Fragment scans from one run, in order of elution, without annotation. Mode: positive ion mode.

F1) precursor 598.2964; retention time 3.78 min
113.0660,"7"
165.0594,"9"
167.0708,"8"
175.0777,"7"
184.0728,"100"
185.0771,"7"
200.0435,"6"
353.1933,"8"
596.3495,"7"
598.3036,"9"

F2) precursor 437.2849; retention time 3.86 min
175.1231,"7"
243.0156,"9"
375.2224,"12"
377.2314,"6"
417.2628,"8"
419.2686,"12"
420.2855,"8"
435.2316,"37"
435.2700,"27"
437.2872,"100"

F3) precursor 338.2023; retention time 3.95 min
105.0694,"29"
107.0828,"29"
109.0647,"28"
111.0802,"27"
149.0911,"29"
179.1353,"28"
245.0441,"30"
297.0788,"32"
319.1891,"55"
338.2014,"100"

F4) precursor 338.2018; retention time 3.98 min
95.0420,"47"
109.0994,"59"
111.0445,"51"
135.0851,"59"
167.0689,"100"
209.1151,"51"
257.1832,"49"
291.1569,"48"
292.1498,"48"
338.1971,"62"

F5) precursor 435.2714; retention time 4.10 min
189.1103,"10"
213.1158,"10"
214.1162,"9"
227.1280,"9"
231.1230,"19"
245.1363,"8"
251.1279,"9"
319.1532,"15"
377.2306,"9"
435.2708,"100"

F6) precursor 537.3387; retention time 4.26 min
109.0973,"13"
145.0988,"17"
149.0554,"13"
179.1060,"19"
193.0842,"16"
419.2422,"20"
421.2570,"14"
534.3052,"13"
535.3187,"57"
537.3399,"100"

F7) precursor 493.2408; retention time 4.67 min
125.0955,"14"
189.1128,"15"
211.0963,"13"
249.1095,"100"
267.1150,"24"
305.1354,"42"
490.2803,"16"
491.2589,"16"
491.2924,"14"
493.2390,"99"

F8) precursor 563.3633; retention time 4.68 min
121.1004,"15"
161.0670,"13"
163.0749,"14"
177.0557,"17"
189.0861,"20"
280.1541,"11"
447.2781,"12"
505.3115,"13"
561.3311,"22"
563.3701,"100"

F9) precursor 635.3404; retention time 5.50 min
181.1212,"9"
183.0964,"9"
227.1266,"12"
249.1113,"33"
409.2188,"12"
447.2344,"14"
581.3582,"12"
597.3540,"9"
633.3564,"19"
635.3398,"100"

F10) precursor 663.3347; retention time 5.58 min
184.0748,"25"
227.1281,"14"
249.1087,"25"
259.1542,"11"
293.1821,"9"
335.1752,"13"
355.1497,"9"
475.2317,"28"
476.2342,"12"
663.3343,"100"

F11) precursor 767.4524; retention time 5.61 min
173.1275,"10"
189.1140,"19"
211.0926,"10"
251.1299,"11"
399.1795,"9"
437.2091,"12"
579.3489,"21"
764.4181,"14"
765.4370,"28"
767.4495,"100"

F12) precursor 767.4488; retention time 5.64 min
173.1169,"13"
189.1131,"12"
225.1105,"13"
227.1236,"13"
399.1788,"22"
437.2057,"12"
505.3059,"14"
579.3509,"17"
765.4332,"23"
767.4489,"100"

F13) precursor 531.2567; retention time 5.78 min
133.0979,"8"
149.0975,"8"
183.0046,"8"
227.1241,"8"
240.1308,"7"
249.1540,"8"
338.2177,"8"
411.3096,"9"
529.2407,"8"
531.2568,"100"

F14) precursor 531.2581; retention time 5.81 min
138.1014,"8"
142.9377,"14"
155.1130,"10"
161.0822,"8"
189.1129,"13"
275.1967,"10"
291.1125,"8"
411.3005,"12"
529.3261,"9"
531.2562,"100"

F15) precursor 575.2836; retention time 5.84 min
125.0959,"9"
189.1100,"7"
213.1099,"11"
245.1407,"9"
455.3331,"12"
456.3372,"8"
495.3251,"8"
573.2971,"8"
573.3408,"8"
575.2838,"100"

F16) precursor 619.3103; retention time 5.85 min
331.9531,"7"
393.9709,"15"
413.9787,"9"
415.9732,"10"
455.9847,"12"
475.9944,"10"
477.9910,"20"
540.0057,"54"
558.0137,"22"
619.3097,"100"

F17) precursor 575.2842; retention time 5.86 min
125.0956,"7"
149.0887,"7"
189.1224,"7"
231.1288,"6"
245.1447,"7"
455.3331,"13"
495.3294,"7"
495.3824,"9"
573.3740,"11"
575.2841,"100"

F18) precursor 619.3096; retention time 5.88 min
331.9512,"9"
351.9616,"10"
393.9698,"15"
413.9771,"12"
415.9695,"11"
475.9933,"11"
477.9901,"22"
540.0051,"77"
558.0168,"23"
619.3097,"100"

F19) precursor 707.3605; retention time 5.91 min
121.0996,"5"
184.0746,"6"
191.1023,"6"
227.1266,"10"
257.1543,"5"
385.2924,"5"
587.4155,"6"
607.4274,"11"
705.3912,"7"
707.3594,"100"

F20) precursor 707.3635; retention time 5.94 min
175.1481,"5"
176.1186,"5"
184.0718,"7"
227.1301,"11"
243.2050,"6"
465.2428,"5"
605.4181,"6"
607.4285,"6"
705.4167,"9"
707.3600,"100"

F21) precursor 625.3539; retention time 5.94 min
227.1284,"5"
437.2575,"5"
475.9946,"4"
477.9882,"4"
540.0068,"20"
541.0084,"4"
558.0207,"5"
622.0277,"100"
623.0310,"33"
625.3539,"11"

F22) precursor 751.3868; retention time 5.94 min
137.0974,"10"
151.0769,"11"
227.1295,"11"
487.2198,"10"
649.4496,"11"
650.4576,"15"
748.4489,"13"
749.3099,"10"
749.4310,"21"
751.3895,"100"

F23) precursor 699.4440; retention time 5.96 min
125.0955,"10"
227.1283,"13"
245.1423,"10"
511.3300,"11"
605.4205,"80"
606.4251,"27"
696.4305,"7"
697.3562,"7"
697.4218,"11"
699.4435,"100"

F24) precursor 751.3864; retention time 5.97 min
175.0725,"9"
207.1414,"9"
213.1168,"10"
215.1142,"10"
227.1302,"9"
650.4542,"10"
651.4554,"15"
652.4589,"9"
749.3910,"25"
751.3868,"100"

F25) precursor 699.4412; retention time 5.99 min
153.0933,"8"
165.0922,"8"
177.1163,"9"
227.1276,"10"
235.1364,"8"
600.4619,"17"
605.4205,"98"
606.4257,"14"
697.4279,"20"
699.4437,"100"

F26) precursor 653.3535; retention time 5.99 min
189.1129,"9"
199.1433,"9"
227.1262,"9"
239.1270,"13"
437.2216,"10"
465.2480,"23"
466.2493,"9"
473.3385,"10"
651.3802,"16"
653.3484,"100"

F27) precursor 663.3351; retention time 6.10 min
137.1343,"4"
175.1095,"3"
177.0545,"3"
189.1123,"3"
367.2149,"3"
455.3572,"4"
543.3320,"3"
543.3900,"5"
563.4004,"4"
663.3354,"100"

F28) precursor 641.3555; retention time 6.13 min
167.1101,"6"
171.1120,"7"
184.0694,"6"
227.1282,"8"
437.2462,"6"
452.3202,"5"
561.3939,"100"
562.4027,"36"
563.4007,"6"
639.3753,"15"

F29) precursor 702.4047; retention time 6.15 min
177.1260,"3"
227.1265,"11"
399.2389,"3"
443.2803,"3"
605.3401,"3"
605.4230,"100"
606.4237,"45"
607.4291,"11"
621.3891,"3"
699.4417,"4"

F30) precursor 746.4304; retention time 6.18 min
91.0505,"5"
189.1119,"7"
213.1055,"6"
227.1282,"11"
227.2009,"8"
649.4487,"100"
650.4516,"41"
651.4532,"18"
691.3983,"6"
743.4667,"5"

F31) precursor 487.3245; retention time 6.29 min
107.0533,"6"
111.0817,"9"
173.1177,"5"
198.1246,"5"
242.2838,"5"
287.1577,"5"
289.1793,"5"
421.2602,"5"
485.3112,"5"
487.3236,"100"

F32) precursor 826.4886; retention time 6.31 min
189.1104,"27"
227.1274,"78"
228.1282,"14"
245.1374,"87"
246.1458,"14"
313.2738,"100"
314.2793,"16"
315.2797,"10"
483.3680,"32"
484.3679,"18"

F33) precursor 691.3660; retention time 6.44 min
175.0985,"4"
179.1060,"4"
184.0693,"4"
189.1146,"4"
283.2664,"4"
387.2443,"4"
571.4194,"4"
591.4378,"8"
689.3859,"5"
691.3648,"100"

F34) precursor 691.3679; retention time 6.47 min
157.1021,"4"
167.1033,"3"
171.0852,"3"
184.0748,"4"
227.1285,"6"
245.1468,"4"
321.1883,"5"
571.4203,"6"
689.4647,"3"
691.3652,"100"

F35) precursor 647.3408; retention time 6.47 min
147.0798,"4"
187.1063,"3"
227.1257,"4"
349.2498,"4"
435.3188,"4"
461.2796,"4"
527.3948,"10"
644.3830,"3"
645.3960,"8"
647.3404,"100"

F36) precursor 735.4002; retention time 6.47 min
133.0865,"8"
239.1455,"6"
269.1867,"7"
634.4568,"9"
635.4601,"12"
732.4907,"6"
733.4141,"10"
733.4326,"6"
733.4485,"17"
735.3945,"100"

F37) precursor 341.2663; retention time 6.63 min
123.1229,"6"
137.0970,"6"
139.1050,"7"
175.0727,"7"
240.2294,"29"
296.1838,"8"
296.3008,"5"
297.2953,"8"
324.3296,"7"
341.2646,"100"

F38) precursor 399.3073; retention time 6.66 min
81.1103,"3"
109.0993,"4"
137.0573,"3"
283.2637,"4"
296.2943,"76"
297.2957,"15"
298.2987,"3"
309.2802,"5"
310.3092,"2"
399.3058,"100"

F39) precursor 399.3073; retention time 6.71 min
97.0638,"2"
109.1029,"3"
127.1100,"2"
133.1050,"3"
296.2954,"43"
297.2976,"8"
298.2980,"2"
309.2805,"4"
310.3076,"3"
399.3074,"100"

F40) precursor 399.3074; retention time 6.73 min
95.0858,"2"
137.1343,"1"
296.2952,"34"
297.2549,"2"
297.2953,"4"
298.3023,"2"
309.2751,"2"
310.3072,"2"
311.2639,"2"
399.3075,"100"

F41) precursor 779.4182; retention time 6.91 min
195.1042,"11"
227.1343,"11"
297.1802,"11"
312.3595,"13"
371.2397,"12"
776.4263,"20"
777.4707,"26"
777.4949,"23"
777.5090,"28"
779.4188,"100"

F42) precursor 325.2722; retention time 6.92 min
91.0521,"16"
93.0677,"13"
98.8735,"18"
127.1078,"13"
184.2012,"11"
186.2213,"100"
217.1976,"12"
249.1542,"14"
252.0672,"15"
271.1517,"13"

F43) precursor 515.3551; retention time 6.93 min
137.0620,"8"
161.1253,"8"
181.0783,"8"
191.1855,"10"
211.1417,"10"
303.1871,"8"
321.1959,"14"
386.2315,"10"
513.3516,"13"
515.3555,"100"

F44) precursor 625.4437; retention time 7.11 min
161.1304,"5"
331.9528,"5"
373.9718,"5"
393.9633,"6"
475.9979,"5"
477.9922,"9"
540.0040,"15"
558.0157,"11"
622.0306,"100"
623.0305,"39"

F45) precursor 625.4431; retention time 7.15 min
147.1137,"5"
229.1603,"6"
475.9929,"8"
477.9906,"7"
540.0042,"11"
541.0065,"7"
558.0157,"6"
622.0280,"100"
623.0313,"43"
625.4504,"5"

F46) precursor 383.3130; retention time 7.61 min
109.0620,"2"
127.0696,"3"
128.0548,"3"
131.0924,"2"
163.0776,"3"
214.2348,"2"
214.2567,"3"
338.3759,"3"
368.3857,"6"
383.3122,"100"

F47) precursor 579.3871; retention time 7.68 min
199.1690,"12"
233.0724,"15"
267.1174,"17"
323.1445,"15"
545.3371,"21"
575.8768,"11"
576.3846,"14"
576.8715,"11"
577.4022,"29"
579.3832,"100"

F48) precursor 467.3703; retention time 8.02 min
83.0499,"9"
97.0660,"8"
109.1085,"10"
175.1069,"7"
201.1599,"13"
209.1181,"8"
215.1861,"8"
268.0846,"8"
422.3685,"9"
467.3707,"100"

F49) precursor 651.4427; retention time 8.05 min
111.0800,"7"
189.1096,"5"
395.2027,"16"
396.2094,"6"
463.3375,"6"
477.3549,"13"
491.3301,"6"
505.3496,"12"
649.4386,"16"
651.4421,"100"

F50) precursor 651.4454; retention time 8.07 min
184.0742,"8"
211.0940,"17"
227.1266,"10"
357.2184,"6"
395.2045,"20"
396.2063,"6"
477.3553,"10"
478.3549,"6"
649.4341,"20"
651.4445,"100"

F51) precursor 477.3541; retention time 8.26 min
93.0683,"4"
96.0514,"3"
159.0819,"2"
165.1186,"2"
181.0865,"2"
193.1168,"3"
197.1588,"3"
363.1976,"3"
475.4762,"3"
477.3548,"100"

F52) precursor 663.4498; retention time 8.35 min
184.0746,"15"
439.2044,"24"
475.3392,"14"
495.2662,"74"
496.2707,"27"
505.3450,"20"
551.3298,"33"
607.3896,"23"
661.4608,"58"
663.4454,"100"

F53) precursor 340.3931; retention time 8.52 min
88.0749,"3"
89.0793,"1"
132.0564,"1"
156.9465,"1"
172.0817,"1"
201.1268,"1"
240.2330,"1"
300.1210,"1"
340.3941,"100"

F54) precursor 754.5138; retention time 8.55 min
87.0442,"100"
171.1061,"44"
193.1611,"45"
203.1266,"69"
261.1700,"45"
311.1823,"43"
417.2445,"68"
751.5044,"62"
752.5264,"54"
754.5169,"49"

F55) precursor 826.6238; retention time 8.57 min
123.1141,"12"
163.1463,"12"
199.1676,"15"
227.1275,"15"
227.2006,"100"
228.2080,"15"
245.1350,"12"
409.2180,"12"
483.3742,"13"
824.5401,"14"

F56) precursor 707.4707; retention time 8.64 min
109.0930,"11"
225.1107,"8"
239.1296,"9"
449.2902,"7"
451.2338,"18"
505.3506,"11"
533.3759,"17"
704.5084,"21"
705.4950,"50"
707.4728,"100"

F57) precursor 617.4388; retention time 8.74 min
331.1525,"11"
333.1671,"28"
334.1688,"11"
335.1760,"5"
361.1986,"6"
361.2330,"4"
363.2155,"12"
477.9935,"5"
615.4243,"13"
617.4399,"100"

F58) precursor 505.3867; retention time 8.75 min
93.0683,"3"
99.0460,"4"
111.0741,"4"
138.0969,"3"
195.1062,"5"
199.1773,"4"
227.2070,"4"
389.3708,"3"
503.3638,"7"
505.3864,"100"

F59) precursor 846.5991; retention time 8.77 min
209.1192,"4"
227.2005,"17"
228.2065,"11"
229.2079,"9"
842.5824,"3"
842.6307,"3"
843.5744,"14"
844.5803,"22"
845.0862,"19"
846.5990,"100"

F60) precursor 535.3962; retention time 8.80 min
223.1400,"2"
280.2582,"2"
281.2973,"3"
282.2798,"17"
283.2790,"2"
300.3109,"2"
489.3510,"5"
532.3679,"3"
533.3942,"3"
535.3965,"100"

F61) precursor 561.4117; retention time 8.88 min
209.1216,"1"
249.1081,"2"
275.1250,"3"
277.1376,"1"
279.1554,"2"
305.1742,"1"
310.3110,"1"
559.3925,"3"
559.5156,"3"
561.4117,"100"

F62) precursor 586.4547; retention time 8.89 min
301.1406,"14"
301.1771,"4"
303.1539,"11"
305.1731,"4"
319.1882,"7"
329.2079,"13"
398.3488,"5"
411.3633,"100"
412.3644,"27"
413.3690,"11"

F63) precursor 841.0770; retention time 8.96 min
87.0437,"100"
117.0895,"53"
203.1285,"49"
261.1691,"47"
475.2886,"53"
533.3346,"48"
586.3500,"47"
838.5836,"57"
839.5662,"65"
841.0828,"61"

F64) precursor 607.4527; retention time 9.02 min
95.0847,"9"
151.0770,"9"
175.1311,"17"
183.1057,"9"
197.0747,"11"
275.1969,"9"
307.1888,"34"
308.1851,"9"
605.4412,"52"
607.4537,"100"

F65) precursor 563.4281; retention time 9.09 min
167.1099,"1"
247.1374,"1"
277.1794,"2"
279.1559,"3"
282.2804,"2"
309.3248,"1"
310.3127,"2"
561.3245,"3"
561.4087,"4"
563.4279,"100"

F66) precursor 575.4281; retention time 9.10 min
95.0868,"5"
261.1466,"14"
289.1783,"9"
291.1605,"9"
291.1972,"5"
319.1898,"6"
573.3605,"5"
573.4122,"17"
573.4486,"8"
575.4277,"100"

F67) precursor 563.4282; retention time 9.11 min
175.1097,"3"
193.1196,"2"
279.1576,"2"
282.2798,"3"
310.3094,"3"
561.3221,"3"
561.3653,"2"
561.4023,"4"
561.4459,"3"
563.4274,"100"

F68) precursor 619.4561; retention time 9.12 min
211.0951,"18"
333.2046,"17"
361.2314,"12"
363.2159,"16"
395.3632,"13"
477.9888,"12"
540.0101,"26"
558.0222,"13"
617.4671,"19"
619.4544,"100"

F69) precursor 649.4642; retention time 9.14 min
211.0934,"23"
333.1682,"11"
334.1682,"15"
335.1804,"17"
363.2169,"32"
393.2255,"14"
439.3765,"17"
646.4717,"100"
647.4818,"82"
649.4647,"70"

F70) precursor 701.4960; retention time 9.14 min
317.1739,"12"
347.2195,"21"
403.2415,"9"
415.2044,"17"
417.2263,"30"
418.2260,"10"
447.2735,"16"
698.9526,"9"
699.4888,"28"
701.4967,"100"

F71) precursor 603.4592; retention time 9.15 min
317.1711,"24"
318.1754,"10"
319.1882,"100"
320.1926,"15"
321.1953,"10"
345.2062,"16"
347.2221,"7"
412.3623,"6"
601.4413,"8"
603.4595,"37"

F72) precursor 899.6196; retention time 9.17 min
87.0431,"100"
115.0740,"24"
117.0890,"35"
171.1411,"23"
203.1267,"43"
204.1322,"26"
261.1702,"30"
262.1776,"23"
897.6213,"47"
899.6201,"81"

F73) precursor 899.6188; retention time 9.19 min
87.0431,"67"
145.0862,"23"
200.1210,"21"
203.1291,"57"
233.1771,"18"
261.1693,"25"
515.3146,"23"
895.6175,"19"
897.6445,"50"
899.6232,"100"

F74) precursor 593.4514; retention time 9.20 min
183.1016,"10"
203.1397,"8"
279.1567,"11"
310.3085,"27"
311.3175,"9"
327.3490,"9"
335.2202,"8"
590.4476,"27"
591.4546,"44"
593.4553,"100"

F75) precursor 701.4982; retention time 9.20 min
347.2192,"33"
401.2258,"15"
415.2056,"16"
417.2237,"52"
418.2265,"22"
419.2378,"14"
445.2561,"10"
447.2740,"28"
699.4869,"45"
701.4985,"100"

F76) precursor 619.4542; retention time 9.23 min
211.0936,"8"
307.1870,"23"
333.2068,"8"
393.9730,"9"
413.9785,"7"
455.9872,"12"
477.9888,"12"
540.0066,"23"
617.4665,"25"
619.4547,"100"

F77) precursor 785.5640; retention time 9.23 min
255.2354,"9"
345.2023,"20"
401.2234,"8"
501.2833,"26"
502.2861,"9"
503.2990,"11"
629.4745,"15"
630.4752,"10"
783.5404,"30"
785.5609,"100"

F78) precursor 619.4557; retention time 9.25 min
307.1891,"55"
317.1725,"33"
361.2408,"14"
415.9737,"13"
477.9895,"20"
540.0020,"36"
558.0161,"18"
616.4603,"17"
617.4679,"32"
619.4528,"100"

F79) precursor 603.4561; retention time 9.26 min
293.1696,"12"
317.1696,"30"
318.1750,"10"
319.1872,"41"
345.2017,"17"
345.2383,"14"
347.2197,"80"
348.2215,"23"
601.4421,"23"
603.4539,"100"

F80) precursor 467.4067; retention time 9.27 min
89.0586,"4"
137.1320,"4"
149.1447,"3"
151.0429,"3"
287.1792,"5"
298.2919,"3"
298.3466,"5"
303.1993,"3"
396.1572,"3"
467.4063,"100"

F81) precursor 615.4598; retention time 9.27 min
117.0910,"8"
301.1432,"39"
303.1549,"15"
305.1720,"14"
307.1895,"20"
313.2759,"9"
317.1726,"100"
318.1728,"34"
613.4407,"17"
615.4577,"47"

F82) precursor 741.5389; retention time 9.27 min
203.1188,"10"
255.2323,"10"
361.2400,"11"
401.2254,"16"
417.2313,"13"
457.2582,"9"
485.2849,"31"
486.2911,"20"
739.5370,"22"
741.5382,"100"

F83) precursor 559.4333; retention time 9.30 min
125.0975,"11"
193.1232,"19"
233.1139,"100"
234.1191,"20"
251.1295,"16"
261.1506,"11"
262.1512,"11"
263.1605,"16"
557.4182,"12"
559.4320,"46"

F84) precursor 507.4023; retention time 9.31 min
171.1379,"5"
172.1341,"4"
179.1077,"5"
279.2923,"4"
363.2129,"5"
417.3296,"4"
461.3584,"14"
504.3981,"5"
505.4283,"4"
507.4020,"100"

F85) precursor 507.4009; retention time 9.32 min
111.0405,"7"
123.0854,"3"
135.1246,"4"
184.0571,"3"
213.9814,"3"
317.8744,"4"
335.3058,"4"
373.2784,"3"
461.3601,"6"
507.4011,"100"

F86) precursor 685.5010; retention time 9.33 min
375.2142,"7"
377.2338,"6"
399.2111,"13"
401.2297,"100"
402.2331,"32"
403.2401,"13"
429.2647,"6"
431.2766,"13"
683.4847,"15"
685.4996,"74"

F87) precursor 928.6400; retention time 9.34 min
87.0436,"61"
117.0923,"41"
175.1326,"29"
203.1287,"65"
234.1775,"27"
255.2295,"33"
319.1852,"26"
591.3822,"28"
925.6409,"38"
928.6469,"100"

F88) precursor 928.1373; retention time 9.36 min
87.0443,"100"
117.0902,"31"
203.1283,"69"
227.1994,"64"
255.2343,"41"
258.1649,"30"
283.2658,"39"
351.2144,"43"
925.6403,"62"
928.1341,"37"

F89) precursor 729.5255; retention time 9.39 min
125.0946,"9"
195.1034,"9"
261.1440,"9"
417.2260,"29"
432.2783,"9"
445.2560,"11"
447.2719,"18"
449.2884,"8"
727.5115,"26"
729.5271,"100"

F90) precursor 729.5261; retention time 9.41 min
124.0863,"15"
261.1483,"17"
417.2230,"40"
418.2344,"11"
419.2303,"11"
446.2547,"11"
447.2695,"10"
449.2920,"18"
727.5196,"30"
729.5260,"100"

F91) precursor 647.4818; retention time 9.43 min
153.0909,"5"
263.1681,"5"
347.2194,"7"
360.2185,"9"
361.2330,"58"
362.2385,"11"
363.2146,"31"
364.2165,"8"
645.4691,"84"
647.4857,"100"

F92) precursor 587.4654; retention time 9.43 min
163.1148,"9"
261.1458,"100"
262.1502,"27"
275.1603,"35"
301.1820,"13"
303.1913,"11"
305.1708,"11"
584.3992,"11"
585.4459,"12"
587.4647,"55"

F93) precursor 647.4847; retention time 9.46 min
87.0429,"5"
233.0756,"6"
235.1311,"5"
360.2198,"5"
361.2352,"46"
362.2385,"14"
363.2130,"18"
563.3838,"5"
645.4743,"34"
647.4835,"100"

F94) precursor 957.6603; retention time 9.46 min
87.0431,"100"
117.0894,"22"
175.1321,"24"
203.1277,"57"
229.1392,"17"
233.1761,"28"
261.1717,"23"
954.6649,"21"
955.6779,"33"
957.6696,"92"

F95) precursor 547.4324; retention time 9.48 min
105.0668,"1"
159.1157,"2"
217.1205,"2"
263.1621,"100"
264.1653,"15"
265.1702,"2"
281.1750,"3"
355.2816,"2"
545.3701,"2"
547.4320,"19"

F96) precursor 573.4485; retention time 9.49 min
227.2002,"4"
233.1143,"100"
234.1177,"14"
235.1219,"3"
251.1250,"9"
261.1457,"9"
263.1619,"8"
289.1784,"7"
291.1950,"11"
573.4479,"32"

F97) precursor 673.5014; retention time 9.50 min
331.1519,"17"
333.1670,"46"
359.2218,"24"
361.1999,"19"
361.2357,"56"
386.2361,"21"
389.2317,"20"
671.4940,"39"
671.5141,"56"
673.5002,"100"

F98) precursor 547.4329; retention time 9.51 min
217.1173,"2"
263.1621,"100"
264.1652,"19"
265.1674,"3"
281.1725,"1"
547.4321,"22"

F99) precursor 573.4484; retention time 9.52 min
227.2019,"5"
233.1146,"100"
234.1180,"12"
251.1240,"8"
261.1458,"12"
263.1615,"39"
264.1657,"5"
289.1748,"8"
291.1929,"24"
573.4482,"42"

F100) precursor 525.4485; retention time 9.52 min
95.0848,"9"
121.0567,"7"
159.1270,"9"
237.1073,"7"
293.9125,"7"
522.5902,"13"
523.2542,"9"
523.4310,"43"
523.5983,"9"
525.4445,"100"

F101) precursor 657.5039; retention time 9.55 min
255.2376,"18"
345.2031,"90"
346.2066,"23"
347.2165,"100"
348.2204,"24"
361.2414,"17"
363.2130,"25"
373.2349,"21"
655.4882,"39"
657.5035,"76"

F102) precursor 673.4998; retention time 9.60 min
333.1674,"57"
361.1991,"11"
363.2153,"17"
385.2341,"25"
386.2385,"12"
389.2251,"13"
417.2699,"9"
670.4622,"8"
671.4905,"27"
673.5007,"100"

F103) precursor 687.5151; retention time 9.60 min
345.2015,"20"
375.2094,"18"
377.2328,"39"
401.2312,"42"
403.2477,"49"
429.2620,"22"
571.4357,"20"
685.4325,"27"
685.4994,"78"
687.5149,"100"

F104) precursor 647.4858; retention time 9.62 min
317.1712,"11"
318.1739,"11"
333.2028,"14"
347.2169,"11"
361.2313,"21"
362.2375,"10"
363.2150,"20"
364.2236,"9"
645.5026,"34"
647.4843,"100"

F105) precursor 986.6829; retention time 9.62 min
87.0434,"100"
115.0745,"24"
117.0888,"46"
203.1264,"53"
233.1741,"27"
319.2096,"23"
435.2678,"23"
983.7002,"37"
984.6973,"48"
986.6816,"86"

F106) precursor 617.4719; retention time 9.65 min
275.1236,"20"
305.1730,"100"
306.1734,"24"
331.1851,"15"
331.2219,"14"
347.2202,"26"
359.2565,"13"
615.4622,"29"
615.5817,"13"
617.4723,"72"

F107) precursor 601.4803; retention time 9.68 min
261.1464,"100"
262.1504,"29"
263.1630,"15"
275.1628,"16"
289.1795,"12"
343.2216,"12"
345.2076,"35"
347.2213,"42"
348.2233,"12"
601.4778,"34"

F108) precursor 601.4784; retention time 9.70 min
261.1465,"100"
262.1483,"15"
263.1556,"9"
275.1583,"26"
289.1782,"32"
290.1804,"9"
343.2286,"10"
345.2054,"16"
347.2185,"25"
601.4744,"57"

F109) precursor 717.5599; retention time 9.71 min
319.1891,"33"
377.2278,"18"
401.2323,"21"
402.2374,"20"
431.2763,"55"
433.2928,"100"
434.3006,"29"
714.5369,"22"
715.5440,"48"
717.5585,"66"

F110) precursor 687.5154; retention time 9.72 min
345.2018,"19"
377.2301,"22"
403.2440,"27"
429.2719,"12"
431.2773,"78"
432.2807,"26"
684.5468,"13"
685.4941,"33"
685.5400,"26"
687.5140,"100"

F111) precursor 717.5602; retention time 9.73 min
317.1696,"24"
401.2291,"62"
402.2315,"53"
403.2367,"31"
431.2764,"49"
432.2773,"37"
433.2914,"47"
714.5323,"65"
715.5439,"61"
717.5524,"100"

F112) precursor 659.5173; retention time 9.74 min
317.1716,"17"
345.2085,"13"
347.2177,"9"
349.1998,"9"
361.1827,"8"
361.2346,"100"
362.2346,"18"
373.2356,"8"
657.5093,"17"
659.5179,"48"

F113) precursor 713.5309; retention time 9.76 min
267.1592,"4"
377.2336,"7"
401.2296,"100"
402.2331,"28"
429.2589,"6"
431.2769,"34"
432.2802,"8"
433.2927,"4"
711.5093,"14"
713.5312,"47"

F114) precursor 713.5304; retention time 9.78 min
377.2299,"14"
399.2129,"11"
401.2290,"100"
402.2319,"30"
429.2610,"15"
431.2773,"70"
432.2797,"24"
587.4657,"9"
711.5159,"20"
713.5320,"81"

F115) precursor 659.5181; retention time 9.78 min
317.1721,"100"
318.1736,"13"
345.2003,"15"
347.2175,"36"
361.2357,"46"
362.2423,"21"
373.2293,"17"
656.4882,"13"
657.5023,"35"
659.5176,"55"

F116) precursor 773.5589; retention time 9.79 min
133.0842,"36"
191.1073,"54"
485.2846,"49"
486.2897,"49"
487.3005,"45"
515.3351,"92"
517.3475,"64"
769.5476,"51"
770.5638,"59"
771.5664,"100"

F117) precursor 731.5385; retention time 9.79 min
267.1494,"9"
269.2491,"14"
417.2281,"23"
419.2437,"14"
431.2991,"10"
447.2709,"36"
448.2762,"16"
728.5048,"14"
729.5318,"46"
731.5425,"100"

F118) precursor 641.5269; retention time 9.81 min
115.0740,"5"
277.1801,"6"
299.1619,"9"
317.1732,"5"
327.1917,"10"
329.2083,"12"
347.2217,"9"
441.2080,"5"
639.5157,"75"
641.5306,"100"

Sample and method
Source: Homo sapiens
Acquired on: maXis
Study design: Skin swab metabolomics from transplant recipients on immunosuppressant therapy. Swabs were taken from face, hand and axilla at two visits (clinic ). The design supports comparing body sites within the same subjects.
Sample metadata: time: clinic visit; material: hand skin swab; method: reverse phase C18, ESI positive, maXis Impact HD; clinical group: transplant recipients, chronic illness; extract: methanol 100%; treatment: immunosuppressant therapy after organ transplant; side: Right
Dataset: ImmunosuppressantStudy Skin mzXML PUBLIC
